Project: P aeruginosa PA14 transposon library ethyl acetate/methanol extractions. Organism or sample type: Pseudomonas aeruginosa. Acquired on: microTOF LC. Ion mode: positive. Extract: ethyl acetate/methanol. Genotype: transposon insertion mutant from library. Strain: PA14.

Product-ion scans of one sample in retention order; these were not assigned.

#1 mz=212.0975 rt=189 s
197.071/999
198.086/307
168.066/292
196.064/164
183.082/156
179.063/143
169.072/131
185.071/93
156.071/91
170.056/86
138.151/81
152.052/81
155.077/78
181.080/70

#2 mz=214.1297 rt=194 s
159.068/999
197.072/387
184.075/332
130.062/217
168.137/205
158.062/197
185.072/187
172.074/160
115.054/97
151.048/97
168.065/82
199.093/77
103.050/75
155.078/72

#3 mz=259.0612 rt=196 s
242.155/999
159.067/590
243.159/128
186.089/86
198.092/79
184.076/69
172.075/63
175.062/52
133.075/51
251.143/49
174.081/45
211.074/44

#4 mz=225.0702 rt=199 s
179.061/999
207.056/308
180.065/178
152.050/76
208.058/56
197.070/46

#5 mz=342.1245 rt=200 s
211.084/999
203.080/500
161.071/391
210.079/388
215.080/276
252.093/272
298.144/272
133.074/242
159.054/231
197.069/212
237.063/205
185.071/186
144.052/183
99.027/171

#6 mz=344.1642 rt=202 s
203.082/999
211.086/541
159.055/391
177.062/240
205.060/208
240.074/193
210.079/189
215.078/187
182.087/163
138.090/138
197.077/138
161.070/120
298.155/106
255.102/100

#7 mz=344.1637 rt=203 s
203.082/999
159.054/966
177.067/422
298.158/383
161.070/321
211.090/275
215.080/222
204.086/200
210.081/199
205.065/194
178.065/172
138.092/166
131.062/157
282.158/137

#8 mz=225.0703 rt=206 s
179.061/999
207.057/288
180.065/190
152.050/66
197.072/55
208.060/54

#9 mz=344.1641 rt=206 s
211.087/999
210.082/728
342.125/304
177.071/262
182.080/223
203.082/211
252.089/202
244.167/138
196.057/132
144.019/120
212.084/111
197.063/99
228.060/96
127.085/90

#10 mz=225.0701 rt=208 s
179.061/999
207.056/303
180.066/249
225.066/96
152.049/61
208.060/56
197.072/47
153.048/42

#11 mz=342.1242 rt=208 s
211.085/999
342.120/537
210.076/476
197.071/214
182.081/177
212.093/170
327.093/137
252.091/115
229.161/104
328.106/94
196.059/83
183.090/72
209.071/70
190.031/69

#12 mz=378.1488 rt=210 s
203.083/999
159.055/577
177.067/492
205.062/476
314.129/392
161.069/263
215.084/245
204.085/213
231.074/202
120.083/132
146.100/108
131.064/98
332.134/94
144.080/88
